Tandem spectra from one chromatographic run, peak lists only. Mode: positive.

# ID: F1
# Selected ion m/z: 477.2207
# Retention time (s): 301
123.0484 [100] | 135.1110 [145] | 147.0486 [108] | 163.0778 [106] |
163.1104 [184] | 207.1383 [140] | 273.1348 [136] | 317.1831 [151] |
333.1815 [262] | 389.1967 [125] | 405.1998 [1000] | 406.1959 [145] |
425.2946 [105] | 433.2428 [164] | 447.2817 [103] | 449.0836 [103] |
461.2718 [105] | 474.2543 [159] | 475.2263 [120] | 475.2668 [369] |
475.3063 [296] | 477.2188 [902]
//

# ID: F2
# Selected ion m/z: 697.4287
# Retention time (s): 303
107.0833 [189] | 137.0602 [205] | 145.1034 [163] | 149.1321 [219] |
163.1084 [189] | 173.0973 [201] | 178.0633 [169] | 217.1541 [167] |
219.1001 [230] | 295.1667 [159] | 307.1701 [189] | 307.1953 [165] |
349.1864 [187] | 351.1751 [148] | 367.2099 [195] | 449.2655 [148] |
509.2734 [161] | 509.3219 [345] | 515.2623 [148] | 695.3775 [236] |
695.4179 [325] | 697.4232 [1000]
//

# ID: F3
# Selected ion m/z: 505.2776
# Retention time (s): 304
109.0645 [134] | 121.0689 [154] | 157.1071 [244] | 183.1488 [187] |
189.1308 [194] | 195.0562 [138] | 200.1097 [136] | 204.9460 [138] |
267.1740 [159] | 277.0926 [143] | 317.1735 [1000] | 318.1740 [157] |
319.1741 [242] | 323.1812 [159] | 344.6714 [138] | 445.2896 [147] |
459.3187 [145] | 487.2716 [182] | 502.3031 [180] | 503.2956 [590] |
503.3345 [673] | 505.2760 [512]
//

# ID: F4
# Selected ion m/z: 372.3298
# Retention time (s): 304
95.0867 [188] | 123.0407 [115] | 131.1038 [115] | 134.0620 [115] |
143.0766 [105] | 149.0447 [146] | 151.0385 [153] | 163.0767 [105] |
193.0479 [119] | 205.1263 [107] | 208.0665 [109] | 221.0057 [111] |
230.1503 [109] | 262.1975 [105] | 263.0869 [111] | 268.2653 [1000] |
269.2640 [328] | 287.1962 [117] | 329.2032 [109] | 342.1803 [107] |
350.8643 [111] | 357.2162 [113]
//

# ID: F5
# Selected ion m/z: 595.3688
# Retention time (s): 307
107.0885 [5] | 119.0945 [5] | 137.0582 [7] | 171.1130 [6] |
205.0474 [5] | 209.1126 [5] | 283.2004 [11] | 309.1801 [7] |
391.2521 [8] | 392.2578 [6] | 409.2674 [15] | 410.2659 [6] |
425.3158 [9] | 435.2310 [6] | 451.2866 [9] | 452.2909 [7] |
551.3782 [115] | 552.3795 [43] | 553.3824 [11] | 593.3220 [7] |
593.3694 [10] | 595.3691 [1000]
//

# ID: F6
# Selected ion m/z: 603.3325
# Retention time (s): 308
107.0481 [129] | 107.0867 [129] | 125.0592 [129] | 125.0977 [271] |
135.0826 [168] | 139.1108 [118] | 153.0903 [230] | 171.1009 [406] |
191.1057 [115] | 205.1194 [119] | 227.1275 [1000] | 245.1398 [163] |
365.1328 [120] | 379.2096 [212] | 397.2221 [477] | 398.2265 [109] |
415.2325 [337] | 416.2350 [159] | 417.2281 [191] | 549.3077 [162] |
567.3206 [144] | 601.3636 [320]
//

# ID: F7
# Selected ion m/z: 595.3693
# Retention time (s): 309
137.0619 [7] | 163.1146 [7] | 171.1028 [16] | 279.1412 [7] |
283.2007 [9] | 309.1768 [12] | 327.1837 [6] | 367.2073 [6] |
390.2153 [6] | 391.2601 [8] | 407.1898 [6] | 409.2211 [9] |
409.2677 [26] | 425.3060 [22] | 445.2354 [6] | 451.2902 [32] |
551.3771 [142] | 551.6738 [6] | 552.3771 [50] | 553.3815 [12] |
593.3362 [15] | 595.3694 [1000]
//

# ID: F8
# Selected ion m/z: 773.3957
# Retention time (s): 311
125.0958 [134] | 157.1048 [110] | 181.1186 [125] | 271.1502 [143] |
363.6996 [119] | 367.2235 [116] | 383.2127 [122] | 384.2129 [127] |
397.2173 [115] | 399.2013 [112] | 413.1687 [112] | 415.2258 [116] |
417.2231 [110] | 419.2377 [182] | 458.2655 [140] | 471.2225 [198] |
475.2518 [113] | 561.2789 [119] | 770.4297 [134] | 771.4100 [121] |
771.4591 [127] | 773.3958 [1000]
//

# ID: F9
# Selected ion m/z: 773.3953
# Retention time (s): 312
105.0679 [122] | 125.0964 [195] | 135.0831 [161] | 167.1108 [141] |
172.1054 [113] | 191.1086 [141] | 213.1099 [148] | 227.1328 [150] |
251.0769 [157] | 325.1707 [120] | 383.1903 [197] | 393.2142 [216] |
399.2023 [140] | 417.2101 [342] | 438.2182 [176] | 471.2243 [370] |
555.3510 [119] | 657.3577 [113] | 701.3745 [325] | 702.3699 [136] |
771.3558 [218] | 773.3972 [1000]
//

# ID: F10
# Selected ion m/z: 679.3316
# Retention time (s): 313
99.0477 [163] | 107.0838 [161] | 109.0635 [155] | 121.0619 [183] |
122.1102 [198] | 163.0687 [194] | 163.1068 [167] | 165.1653 [157] |
169.1023 [165] | 171.0981 [200] | 179.1056 [155] | 184.0708 [648] |
227.1295 [224] | 263.2365 [257] | 265.1040 [179] | 364.2264 [159] |
367.2050 [177] | 375.2033 [194] | 437.2146 [189] | 491.2181 [189] |
677.3959 [348] | 679.3311 [1000]
//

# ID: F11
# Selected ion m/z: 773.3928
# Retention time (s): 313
109.0697 [118] | 119.0823 [135] | 125.0962 [123] | 153.0899 [132] |
227.1263 [171] | 231.1676 [124] | 271.1226 [118] | 271.1479 [138] |
325.1633 [117] | 337.1698 [142] | 383.1932 [117] | 399.2173 [118] |
417.2151 [194] | 701.3759 [270] | 702.3774 [135] | 703.3896 [153] |
755.4312 [139] | 769.4348 [139] | 770.4224 [117] | 771.4043 [177] |
771.4608 [135] | 773.3919 [1000]
//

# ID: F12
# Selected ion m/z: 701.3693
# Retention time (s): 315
105.0677 [81] | 109.0665 [91] | 125.0944 [94] | 237.1328 [80] |
245.0711 [76] | 246.1488 [92] | 251.0843 [94] | 335.2008 [73] |
366.0996 [84] | 377.2708 [80] | 421.1235 [83] | 459.2486 [79] |
471.3402 [81] | 473.2586 [105] | 539.3176 [175] | 541.3302 [74] |
544.3321 [86] | 646.3828 [77] | 687.4160 [88] | 698.3846 [81] |
699.4188 [126] | 701.3725 [1000]
//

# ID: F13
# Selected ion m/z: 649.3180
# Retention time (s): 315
147.0506 [157] | 207.0999 [170] | 209.0798 [247] | 211.0929 [178] |
235.0629 [157] | 249.1208 [159] | 251.1248 [176] | 319.1892 [168] |
333.2032 [190] | 335.2150 [194] | 351.2039 [166] | 363.2152 [184] |
423.1935 [170] | 433.2508 [223] | 437.2479 [153] | 461.2021 [207] |
461.2124 [161] | 463.2333 [162] | 491.2917 [159] | 646.4003 [213] |
647.4066 [264] | 649.3226 [1000]
//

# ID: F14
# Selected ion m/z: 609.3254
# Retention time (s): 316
125.0918 [210] | 145.1025 [213] | 163.1159 [287] | 177.1700 [267] |
189.0907 [182] | 195.1170 [239] | 209.1169 [355] | 213.1203 [227] |
223.1462 [182] | 227.1265 [190] | 337.1096 [241] | 340.1414 [202] |
421.2192 [378] | 425.2118 [207] | 425.8640 [188] | 427.3564 [230] |
435.2407 [205] | 606.3081 [173] | 606.3552 [193] | 606.4129 [182] |
607.3238 [361] | 609.3212 [1000]
//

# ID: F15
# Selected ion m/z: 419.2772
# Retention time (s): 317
91.0524 [146] | 104.0288 [158] | 111.0809 [131] | 131.0672 [171] |
139.0742 [138] | 142.0755 [136] | 149.1076 [146] | 153.0205 [128] |
155.0838 [141] | 179.1155 [148] | 195.1031 [128] | 228.0942 [136] |
241.1768 [138] | 265.1420 [131] | 281.1320 [146] | 291.1759 [148] |
304.2094 [128] | 331.1938 [136] | 383.1649 [131] | 403.2624 [203] |
417.2637 [156] | 419.2740 [1000]
//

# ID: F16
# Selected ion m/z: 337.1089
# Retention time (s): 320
105.0332 [778] | 105.0719 [417] | 106.0321 [389] | 107.0831 [482] |
109.1050 [435] | 115.0624 [482] | 147.9854 [463] | 148.9935 [463] |
160.9920 [1000] | 161.9963 [676] | 163.0002 [417] | 164.9865 [380] |
165.0146 [426] | 178.9970 [639] | 181.9932 [398] | 199.1317 [398] |
206.1088 [463] | 224.1412 [389] | 255.1262 [407] | 257.1120 [463] |
312.0806 [463] | 335.2173 [583]
//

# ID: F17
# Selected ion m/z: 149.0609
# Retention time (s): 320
64.0685 [75] | 81.0297 [58] | 105.0327 [1000] | 106.0360 [106] |
149.0588 [143]
//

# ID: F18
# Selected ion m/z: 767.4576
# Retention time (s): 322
99.0439 [64] | 125.0969 [152] | 163.1095 [99] | 171.1049 [123] |
177.0537 [62] | 193.1271 [101] | 195.0999 [74] | 211.0936 [86] |
219.1412 [58] | 221.1149 [60] | 235.1394 [61] | 252.1305 [57] |
337.1058 [95] | 353.2304 [125] | 421.2234 [62] | 437.2110 [133] |
449.2454 [65] | 463.2691 [77] | 577.3378 [56] | 579.3569 [148] |
765.4277 [75] | 767.4525 [1000]
//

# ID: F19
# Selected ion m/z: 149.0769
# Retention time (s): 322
95.1196 [89] | 102.0186 [82] | 105.0088 [126] | 105.0335 [1000] |
105.9523 [121] | 106.0362 [93] | 106.0772 [82] | 106.9227 [65] |
121.0338 [138]
//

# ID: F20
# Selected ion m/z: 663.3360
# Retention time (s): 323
105.0687 [95] | 125.0933 [101] | 147.0790 [103] | 171.1111 [84] |
213.1617 [93] | 227.1352 [203] | 249.1107 [602] | 249.1583 [124] |
269.0986 [89] | 281.1925 [96] | 337.1250 [97] | 437.2159 [157] |
475.2329 [152] | 476.2348 [111] | 477.2539 [84] | 547.3748 [89] |
549.2905 [86] | 619.3441 [88] | 660.3867 [93] | 661.2826 [120] |
661.3904 [240] | 663.3372 [1000]
//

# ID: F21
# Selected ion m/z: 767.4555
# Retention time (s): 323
125.0928 [111] | 157.0940 [118] | 162.1056 [108] | 195.1091 [120] |
223.0920 [112] | 236.1318 [111] | 275.1975 [120] | 317.1993 [133] |
353.2301 [117] | 365.2092 [114] | 395.2058 [130] | 411.2382 [120] |
437.2202 [210] | 439.2352 [114] | 579.3528 [303] | 583.3035 [163] |
750.3573 [112] | 764.4732 [144] | 765.4005 [208] | 765.4161 [198] |
765.4503 [198] | 767.4544 [1000]
//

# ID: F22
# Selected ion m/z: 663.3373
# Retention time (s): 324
133.1019 [265] | 159.1158 [246] | 185.0943 [290] | 191.0983 [199] |
225.1189 [224] | 233.1527 [191] | 249.1152 [246] | 250.1136 [210] |
337.1000 [199] | 347.1685 [207] | 348.2185 [196] | 351.2122 [262] |
353.1775 [191] | 401.2361 [218] | 437.2185 [240] | 475.2395 [224] |
475.3023 [193] | 505.2878 [240] | 660.3641 [202] | 661.3749 [312] |
661.3995 [392] | 663.3326 [1000]
//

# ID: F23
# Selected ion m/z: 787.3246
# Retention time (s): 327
127.1113 [108] | 137.0561 [101] | 171.1031 [83] | 173.0847 [95] |
184.1214 [93] | 213.1249 [109] | 227.0918 [154] | 281.1064 [116] |
293.2172 [90] | 307.1891 [83] | 325.1328 [96] | 415.2236 [83] |
417.2095 [95] | 435.2761 [95] | 459.2661 [84] | 489.2339 [160] |
568.3175 [91] | 599.3443 [88] | 693.3287 [145] | 715.2979 [177] |
737.3553 [86] | 787.3235 [1000]
//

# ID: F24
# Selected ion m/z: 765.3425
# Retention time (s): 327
106.0731 [128] | 119.0852 [87] | 125.0583 [139] | 135.0815 [102] |
142.0732 [101] | 173.0821 [504] | 213.1080 [89] | 227.0921 [1000] |
228.0963 [200] | 237.1195 [90] | 249.1626 [89] | 273.1805 [89] |
281.1017 [360] | 395.2158 [108] | 449.2275 [101] | 450.2294 [91] |
451.2244 [127] | 561.3405 [89] | 761.4243 [129] | 762.3941 [191] |
763.3981 [171] | 763.4659 [100]
//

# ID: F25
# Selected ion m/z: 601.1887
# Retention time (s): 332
156.0437 [131] | 173.1367 [146] | 187.1014 [126] | 211.0982 [291] |
213.1601 [129] | 243.1684 [182] | 272.1362 [129] | 281.0994 [325] |
285.1405 [137] | 291.2042 [161] | 293.1746 [163] | 332.1842 [300] |
383.2176 [126] | 417.2158 [133] | 427.7004 [129] | 507.1961 [154] |
508.1834 [150] | 580.3598 [167] | 586.3564 [126] | 598.3543 [169] |
599.3593 [538] | 601.1902 [1000]
//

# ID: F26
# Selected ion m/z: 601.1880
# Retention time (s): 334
107.0852 [332] | 109.1009 [295] | 149.0688 [267] | 153.0894 [433] |
159.1215 [304] | 171.1029 [511] | 193.1305 [286] | 211.0975 [479] |
227.1273 [428] | 227.2061 [272] | 233.1118 [452] | 281.0981 [364] |
291.1522 [327] | 291.2031 [350] | 333.1968 [350] | 377.2047 [323] |
401.2450 [346] | 461.2715 [415] | 505.2718 [313] | 532.3768 [295] |
599.3420 [346] | 601.1906 [1000]
//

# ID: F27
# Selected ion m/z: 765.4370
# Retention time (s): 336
123.0393 [124] | 145.1075 [149] | 173.0892 [144] | 189.1333 [130] |
211.0916 [141] | 251.1280 [192] | 351.2071 [195] | 353.2291 [120] |
355.2178 [132] | 363.1704 [115] | 365.1836 [120] | 377.2441 [133] |
387.1767 [118] | 437.2133 [173] | 459.2468 [195] | 518.3216 [130] |
577.3401 [187] | 609.3016 [147] | 762.4574 [146] | 763.4279 [443] |
763.4945 [317] | 765.4358 [1000]
//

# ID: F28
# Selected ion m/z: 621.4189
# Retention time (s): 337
157.1012 [124] | 165.0856 [148] | 170.1242 [89] | 243.1064 [88] |
283.1642 [86] | 295.2128 [112] | 307.1667 [113] | 319.1948 [86] |
329.2931 [86] | 335.1746 [92] | 353.1793 [120] | 357.1501 [86] |
447.2905 [98] | 474.3069 [88] | 562.3815 [146] | 601.3550 [109] |
618.3329 [116] | 618.3722 [86] | 619.3539 [93] | 619.3711 [226] |
619.4227 [107] | 621.4099 [1000]
//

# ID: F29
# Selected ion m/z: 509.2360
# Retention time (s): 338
109.0960 [107] | 171.0956 [207] | 178.0818 [124] | 193.0831 [244] |
196.1288 [128] | 198.1509 [107] | 214.0665 [107] | 222.2548 [114] |
251.1352 [196] | 279.1617 [122] | 307.1516 [188] | 343.2111 [114] |
365.1964 [192] | 366.1994 [118] | 379.2088 [118] | 395.1746 [163] |
404.4900 [128] | 437.2173 [638] | 438.2131 [289] | 507.3055 [190] |
507.3777 [128] | 509.2330 [1000]
//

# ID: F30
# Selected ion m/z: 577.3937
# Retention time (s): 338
119.0913 [187] | 125.0965 [248] | 149.1381 [210] | 165.0837 [231] |
193.1214 [213] | 209.0858 [219] | 209.1096 [187] | 227.1672 [213] |
279.1627 [196] | 281.1320 [233] | 291.1979 [271] | 293.2106 [282] |
294.2132 [236] | 308.0974 [213] | 363.2125 [245] | 405.2147 [233] |
421.2234 [199] | 433.2181 [222] | 445.2754 [225] | 509.2414 [392] |
575.3293 [524] | 577.3906 [1000]
//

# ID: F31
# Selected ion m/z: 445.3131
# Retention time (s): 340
114.8386 [87] | 119.0858 [92] | 127.0776 [82] | 144.0902 [89] |
153.0869 [76] | 155.1730 [90] | 159.1215 [100] | 165.1347 [169] |
177.9040 [81] | 191.1102 [150] | 194.0990 [82] | 196.0654 [89] |
199.0897 [90] | 211.1178 [77] | 278.1757 [86] | 312.1580 [89] |
336.1994 [109] | 356.1805 [82] | 373.0268 [86] | 385.6874 [79] |
443.2480 [140] | 445.3130 [1000]
//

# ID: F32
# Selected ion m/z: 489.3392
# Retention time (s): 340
73.0217 [130] | 97.0963 [132] | 107.0897 [132] | 159.1140 [130] |
161.0917 [132] | 167.1237 [139] | 170.9344 [135] | 179.8934 [130] |
191.1460 [132] | 195.1170 [267] | 269.1898 [161] | 279.2281 [171] |
281.1686 [215] | 283.1762 [144] | 288.1490 [135] | 309.2138 [130] |
348.2873 [132] | 443.2862 [139] | 473.3147 [135] | 486.0939 [149] |
487.3199 [259] | 489.3398 [1000]
//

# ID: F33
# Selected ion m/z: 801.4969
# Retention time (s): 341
125.0963 [257] | 135.1208 [308] | 155.0889 [181] | 179.1129 [208] |
183.1062 [266] | 227.1275 [290] | 257.1696 [190] | 273.1772 [293] |
349.1942 [196] | 375.2116 [187] | 387.2607 [236] | 405.1889 [221] |
407.1960 [184] | 444.1577 [187] | 445.2858 [196] | 463.3166 [187] |
509.2806 [227] | 543.3867 [211] | 589.3336 [230] | 613.3621 [233] |
787.4316 [211] | 801.4956 [1000]
//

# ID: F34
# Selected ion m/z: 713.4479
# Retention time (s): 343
117.0700 [143] | 125.1004 [153] | 145.0947 [151] | 171.0999 [151] |
179.1052 [158] | 184.0722 [159] | 191.1067 [127] | 219.0904 [185] |
225.1159 [172] | 227.1297 [219] | 233.1194 [167] | 277.1797 [146] |
365.1436 [346] | 366.1424 [182] | 367.1470 [134] | 375.2227 [140] |
401.2237 [172] | 456.2141 [142] | 523.3083 [151] | 693.4134 [122] |
711.4088 [507] | 713.4399 [1000]
//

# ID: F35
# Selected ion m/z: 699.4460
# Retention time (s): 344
105.0701 [71] | 107.0840 [141] | 143.1087 [73] | 163.0778 [111] |
163.1128 [74] | 171.1117 [79] | 183.1221 [61] | 211.0951 [73] |
213.1166 [91] | 245.1455 [70] | 357.2053 [109] | 359.2241 [64] |
361.1925 [105] | 361.2382 [61] | 365.1385 [195] | 493.3214 [68] |
511.3401 [135] | 523.3425 [62] | 681.4197 [76] | 696.4012 [63] |
697.4274 [163] | 699.4421 [1000]
//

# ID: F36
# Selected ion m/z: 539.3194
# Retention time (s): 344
95.0810 [162] | 103.0457 [102] | 105.0375 [109] | 109.0658 [111] |
111.0405 [124] | 119.0470 [124] | 135.0820 [103] | 137.0674 [96] |
143.0876 [98] | 155.0734 [102] | 161.1172 [98] | 163.0819 [100] |
165.1282 [96] | 188.0779 [115] | 211.0532 [107] | 245.1357 [145] |
305.1403 [96] | 411.2643 [100] | 499.3222 [109] | 519.3268 [122] |
537.3315 [137] | 539.3221 [1000]
//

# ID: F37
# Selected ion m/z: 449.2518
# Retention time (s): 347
93.0268 [616] | 99.0438 [1000] | 121.0992 [744] | 156.0957 [616] |
180.0720 [686] | 187.1475 [779] | 190.1299 [558] | 221.0762 [651] |
228.0790 [558] | 229.1162 [651] | 233.1582 [721] | 243.1247 [558] |
261.1258 [605] | 299.9236 [558] | 333.2074 [907] | 336.1371 [721] |
370.3466 [581] | 389.2505 [570] | 401.1834 [616] | 403.1734 [651] |
419.4168 [744] | 447.2686 [721]
//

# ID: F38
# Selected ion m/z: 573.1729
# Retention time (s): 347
121.0998 [93] | 123.0813 [77] | 145.1003 [74] | 147.1185 [90] |
213.1626 [63] | 233.0780 [158] | 277.1751 [90] | 293.2104 [72] |
331.1903 [59] | 336.8963 [58] | 337.0934 [76] | 337.2358 [65] |
361.1886 [102] | 385.2255 [82] | 459.2351 [73] | 529.3361 [73] |
567.4692 [61] | 570.3004 [73] | 570.3117 [63] | 570.3975 [67] |
571.3496 [84] | 573.1715 [1000]
//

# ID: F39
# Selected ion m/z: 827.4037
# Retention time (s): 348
184.0720 [85] | 189.0951 [85] | 211.1121 [78] | 291.1954 [73] |
307.1470 [104] | 311.1736 [70] | 325.1560 [109] | 326.1757 [70] |
341.1490 [81] | 379.1705 [86] | 413.1652 [76] | 415.1939 [85] |
467.1927 [82] | 471.2206 [102] | 525.2336 [114] | 529.2607 [107] |
543.3322 [80] | 755.3807 [212] | 767.4254 [72] | 823.4658 [93] |
825.4661 [72] | 827.4032 [1000]
//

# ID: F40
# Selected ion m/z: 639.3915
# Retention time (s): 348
109.0992 [273] | 129.0670 [253] | 130.0765 [150] | 147.1208 [271] |
151.1128 [211] | 155.0952 [148] | 171.0748 [213] | 185.0982 [216] |
187.1140 [175] | 202.1674 [170] | 227.1412 [185] | 235.1315 [158] |
243.1343 [206] | 267.1484 [170] | 417.2658 [180] | 433.2496 [163] |
453.3380 [150] | 467.2719 [185] | 620.3881 [178] | 637.3582 [384] |
637.4164 [160] | 639.3898 [1000]
//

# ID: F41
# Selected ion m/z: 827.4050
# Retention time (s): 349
109.0989 [68] | 195.0588 [62] | 253.1461 [109] | 284.3284 [73] |
309.1634 [80] | 311.1932 [71] | 325.1618 [95] | 365.1294 [64] |
365.1958 [61] | 379.1765 [93] | 400.2071 [73] | 453.2107 [132] |
471.2236 [112] | 472.2269 [62] | 489.2812 [59] | 643.3841 [71] |
755.3820 [144] | 756.3811 [59] | 757.3984 [55] | 825.5079 [73] |
825.5409 [84] | 827.4044 [1000]
//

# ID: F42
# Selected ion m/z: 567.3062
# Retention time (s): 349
145.0986 [213] | 153.0906 [385] | 209.0801 [208] | 223.0943 [330] |
238.1158 [233] | 253.1049 [172] | 293.1636 [277] | 357.2198 [260] |
365.1420 [302] | 365.1953 [260] | 366.1932 [172] | 377.1957 [166] |
379.2137 [280] | 381.1954 [175] | 423.2330 [820] | 437.2341 [357] |
453.2010 [183] | 495.2542 [1000] | 496.2598 [518] | 564.3500 [216] |
565.2997 [693] | 565.3608 [449]
//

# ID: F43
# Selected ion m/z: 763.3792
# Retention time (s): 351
146.9817 [86] | 203.0456 [22] | 221.0552 [65] | 321.1430 [196] |
322.1466 [39] | 365.1365 [77] | 421.2335 [1000] | 422.2357 [177] |
423.2381 [29]
//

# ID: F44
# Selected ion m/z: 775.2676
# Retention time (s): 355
99.0498 [66] | 109.0999 [78] | 121.0628 [96] | 121.0950 [99] |
125.1021 [82] | 175.1089 [80] | 187.0748 [66] | 191.1899 [67] |
193.1167 [85] | 287.1554 [69] | 365.1348 [1000] | 366.1413 [287] |
400.1409 [71] | 431.2412 [104] | 431.3246 [67] | 433.3080 [77] |
435.2737 [110] | 529.3908 [66] | 559.3288 [105] | 772.4640 [73] |
773.4697 [162] | 773.5312 [85]
//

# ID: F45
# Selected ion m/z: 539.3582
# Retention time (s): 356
98.0193 [141] | 109.0635 [202] | 123.0635 [123] | 123.1159 [123] |
135.1137 [121] | 142.0825 [137] | 145.1003 [126] | 149.0711 [121] |
159.0763 [117] | 173.1314 [119] | 184.0730 [119] | 189.0922 [204] |
191.1706 [119] | 225.1147 [218] | 247.1035 [128] | 271.1560 [141] |
365.1360 [128] | 379.2162 [152] | 483.2633 [126] | 511.3464 [184] |
537.3454 [341] | 539.3571 [1000]
//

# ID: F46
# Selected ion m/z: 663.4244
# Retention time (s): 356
125.0943 [69] | 171.0982 [88] | 189.1141 [50] | 227.1283 [213] |
245.1381 [310] | 246.1383 [61] | 313.2719 [206] | 314.2769 [55] |
318.2143 [55] | 319.2201 [62] | 325.2032 [45] | 365.1356 [1000] |
366.1380 [302] | 367.1453 [68] | 368.2509 [47] | 453.3372 [44] |
483.3724 [108] | 484.3667 [68] | 660.3626 [43] | 661.3969 [115] |
661.4164 [170] | 663.4246 [310]
//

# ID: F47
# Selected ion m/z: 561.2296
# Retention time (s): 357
93.0652 [205] | 109.1052 [210] | 139.0765 [148] | 149.1391 [150] |
163.1094 [296] | 179.1793 [210] | 191.0987 [153] | 195.1142 [179] |
261.1195 [150] | 261.1470 [196] | 321.1669 [198] | 345.1961 [317] |
346.2063 [150] | 347.4156 [153] | 365.1377 [186] | 447.2693 [229] |
449.3565 [157] | 495.3264 [153] | 558.3480 [157] | 559.3219 [427] |
559.3594 [289] | 561.2344 [1000]
//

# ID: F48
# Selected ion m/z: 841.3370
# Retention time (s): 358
95.0865 [167] | 129.0669 [169] | 133.1018 [247] | 147.1158 [184] |
227.0887 [284] | 227.1327 [196] | 247.1317 [164] | 251.1303 [202] |
270.0945 [182] | 281.0953 [253] | 376.9929 [156] | 497.3687 [162] |
499.2747 [176] | 533.2684 [202] | 591.2181 [287] | 685.4232 [191] |
747.3409 [167] | 770.2997 [156] | 771.4781 [184] | 839.5137 [276] |
839.5638 [473] | 841.3344 [1000]
//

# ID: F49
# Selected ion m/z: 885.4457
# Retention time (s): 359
181.1155 [71] | 199.1487 [69] | 227.1269 [69] | 245.1477 [85] |
311.1808 [79] | 365.1492 [71] | 365.1960 [83] | 383.2048 [79] |
403.1953 [68] | 453.2004 [76] | 495.2937 [68] | 529.2585 [93] |
583.2758 [98] | 741.3816 [78] | 813.4172 [104] | 814.4324 [168] |
882.5060 [100] | 883.4962 [91] | 883.5394 [92] | 883.5973 [188] |
883.6759 [71] | 885.4431 [1000]
//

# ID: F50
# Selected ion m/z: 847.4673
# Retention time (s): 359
107.0841 [186] | 184.0739 [330] | 191.1048 [120] | 195.0976 [147] |
243.1746 [118] | 351.1769 [123] | 429.1705 [234] | 430.1600 [124] |
498.3215 [115] | 503.2533 [118] | 507.3161 [147] | 509.3258 [115] |
519.2689 [120] | 563.3679 [126] | 591.2261 [255] | 659.3631 [197] |
661.3708 [141] | 675.4393 [129] | 685.4248 [166] | 807.9738 [147] |
845.4919 [339] | 847.4704 [1000]
//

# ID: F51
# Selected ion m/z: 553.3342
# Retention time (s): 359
67.8915 [111] | 99.0716 [115] | 105.0700 [149] | 161.1335 [137] |
165.0886 [332] | 171.0800 [124] | 195.1382 [132] | 211.0924 [176] |
227.1267 [275] | 237.1208 [128] | 245.1166 [113] | 263.2079 [164] |
291.1959 [212] | 324.1783 [115] | 338.2444 [116] | 365.2353 [258] |
369.2241 [162] | 393.2174 [208] | 409.2274 [200] | 435.2769 [141] |
551.3541 [353] | 553.3330 [1000]
//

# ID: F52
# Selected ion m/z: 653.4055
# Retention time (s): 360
98.9825 [37] | 116.0672 [28] | 119.0830 [46] | 124.9980 [50] |
135.0806 [35] | 184.0726 [622] | 195.1076 [31] | 196.1127 [29] |
199.1178 [49] | 200.1123 [39] | 211.0954 [36] | 221.1977 [31] |
333.1763 [43] | 365.1362 [61] | 367.2157 [32] | 465.2944 [131] |
466.3037 [36] | 611.3671 [38] | 635.3926 [50] | 636.3984 [51] |
651.4168 [182] | 653.4030 [1000]
//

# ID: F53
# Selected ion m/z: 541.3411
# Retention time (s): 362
95.0846 [143] | 108.0730 [152] | 110.8546 [147] | 122.0640 [152] |
171.1065 [207] | 239.1476 [195] | 245.1289 [184] | 246.0793 [193] |
261.1089 [1000] | 262.1138 [182] | 265.1364 [214] | 267.1238 [179] |
267.1594 [678] | 267.2116 [140] | 270.1353 [140] | 301.1412 [218] |
333.2041 [166] | 403.2497 [154] | 538.3395 [239] | 539.3071 [246] |
539.3549 [603] | 541.3438 [699]
//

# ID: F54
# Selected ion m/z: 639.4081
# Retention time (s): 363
105.0675 [76] | 123.0771 [42] | 124.9975 [107] | 125.0935 [39] |
127.0371 [73] | 155.0680 [50] | 171.0685 [44] | 184.0736 [833] |
185.0773 [57] | 243.0983 [44] | 243.1199 [45] | 275.1953 [39] |
331.1684 [39] | 341.2098 [48] | 361.2500 [39] | 365.1353 [376] |
375.2050 [71] | 553.2977 [43] | 637.3535 [57] | 637.3896 [60] |
637.4084 [50] | 639.4070 [1000]
//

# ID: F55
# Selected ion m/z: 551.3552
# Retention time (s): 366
121.0687 [33] | 125.0680 [32] | 127.0321 [53] | 130.1717 [29] |
155.0718 [29] | 179.0914 [29] | 186.0863 [49] | 200.0981 [51] |
215.0813 [39] | 218.1471 [30] | 233.1098 [33] | 249.1417 [30] |
259.1172 [29] | 339.2479 [29] | 425.2190 [33] | 465.2490 [52] |
466.2492 [40] | 533.3495 [36] | 535.3460 [35] | 548.3592 [68] |
549.3785 [84] | 551.3531 [1000]
//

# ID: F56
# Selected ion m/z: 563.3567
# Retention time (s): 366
110.1083 [24] | 121.1000 [31] | 163.0764 [26] | 168.1096 [23] |
212.1562 [23] | 225.1164 [34] | 251.1603 [28] | 265.1422 [25] |
267.1169 [34] | 267.1559 [36] | 267.1839 [32] | 297.1767 [23] |
317.2137 [34] | 373.2263 [28] | 393.2536 [24] | 415.2126 [25] |
447.2783 [27] | 505.2990 [33] | 547.3629 [45] | 560.3159 [44] |
561.3347 [211] | 563.3574 [1000]
//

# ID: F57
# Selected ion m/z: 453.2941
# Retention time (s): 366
124.1225 [66] | 127.1101 [66] | 133.1007 [72] | 135.1207 [64] |
140.1149 [66] | 188.1227 [71] | 189.1742 [66] | 235.1971 [68] |
264.1540 [78] | 264.1972 [66] | 268.1617 [68] | 277.1053 [67] |
319.2262 [70] | 366.1911 [67] | 400.0533 [66] | 434.2349 [75] |
435.3918 [68] | 450.3178 [123] | 450.7845 [66] | 451.2489 [119] |
451.3118 [160] | 453.2924 [1000]
//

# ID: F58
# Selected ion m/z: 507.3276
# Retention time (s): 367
108.0894 [32] | 127.0381 [55] | 133.1353 [35] | 135.1135 [42] |
155.0646 [36] | 168.9587 [35] | 197.0770 [31] | 213.0779 [34] |
217.1406 [31] | 232.1086 [33] | 243.1177 [44] | 244.1176 [51] |
250.0502 [33] | 259.1177 [49] | 267.1560 [55] | 273.1798 [32] |
293.2080 [40] | 332.1746 [32] | 421.2126 [50] | 422.2216 [49] |
505.3179 [108] | 507.3274 [1000]
//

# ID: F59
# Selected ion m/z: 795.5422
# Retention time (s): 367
107.0479 [22] | 117.0717 [20] | 124.0735 [20] | 129.0712 [20] |
162.0560 [19] | 253.1476 [30] | 278.1851 [20] | 280.7214 [21] |
315.1879 [24] | 319.2224 [28] | 329.1769 [20] | 352.2786 [20] |
353.1913 [25] | 383.1602 [24] | 390.3047 [23] | 469.3343 [21] |
481.3318 [23] | 537.2609 [25] | 656.2629 [21] | 793.4673 [21] |
793.5193 [48] | 795.5400 [1000]
//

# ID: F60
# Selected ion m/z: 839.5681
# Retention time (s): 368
139.1114 [23] | 157.1011 [28] | 169.0843 [31] | 179.1125 [23] |
204.1433 [25] | 239.1276 [29] | 277.1718 [34] | 292.2350 [22] |
293.2080 [30] | 295.2033 [30] | 361.2053 [27] | 365.2325 [26] |
429.2595 [22] | 433.2569 [23] | 509.3299 [28] | 543.3284 [31] |
546.3701 [31] | 563.3447 [29] | 651.4198 [25] | 837.5049 [54] |
837.5549 [52] | 839.5687 [1000]
//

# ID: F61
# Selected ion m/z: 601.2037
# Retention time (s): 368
95.0807 [42] | 97.0629 [42] | 105.0327 [100] | 121.0640 [52] |
126.1154 [37] | 133.0996 [42] | 149.0929 [34] | 173.0912 [34] |
233.0782 [376] | 234.0835 [59] | 261.1611 [54] | 341.3002 [41] |
365.1391 [39] | 381.0927 [210] | 382.1012 [59] | 393.1664 [33] |
421.1249 [37] | 454.2339 [33] | 479.1667 [69] | 483.2773 [61] |
599.4286 [45] | 601.2037 [1000]
//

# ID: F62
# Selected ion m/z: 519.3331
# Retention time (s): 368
171.1016 [25] | 184.0687 [18] | 208.0975 [17] | 223.1210 [18] |
225.1364 [16] | 245.1394 [53] | 249.1501 [21] | 251.1252 [20] |
303.1902 [18] | 311.2550 [22] | 312.2619 [16] | 359.2340 [17] |
417.2340 [17] | 459.2443 [17] | 461.7834 [17] | 481.3432 [17] |
482.3501 [22] | 516.3736 [21] | 516.8875 [18] | 517.3076 [88] |
517.3799 [74] | 519.3317 [1000]
//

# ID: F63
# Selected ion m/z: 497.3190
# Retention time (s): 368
107.0869 [15] | 121.0686 [14] | 136.0862 [16] | 144.0686 [14] |
147.0844 [14] | 151.0883 [15] | 184.0699 [20] | 220.8959 [14] |
223.1280 [15] | 253.2554 [14] | 319.2173 [16] | 335.6597 [14] |
397.2143 [14] | 407.2523 [15] | 480.3452 [16] | 482.3359 [21] |
492.7184 [16] | 494.2513 [23] | 494.3248 [24] | 495.2863 [16] |
495.3311 [29] | 497.3187 [1000]
//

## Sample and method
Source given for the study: Homo sapiens
Instrument: maXis
Study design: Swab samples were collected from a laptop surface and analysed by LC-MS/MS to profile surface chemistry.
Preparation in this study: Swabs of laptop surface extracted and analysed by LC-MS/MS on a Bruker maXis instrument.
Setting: laptop surface
Material: laptop surface swab
Title: laptop v3
Keywords: Laptop
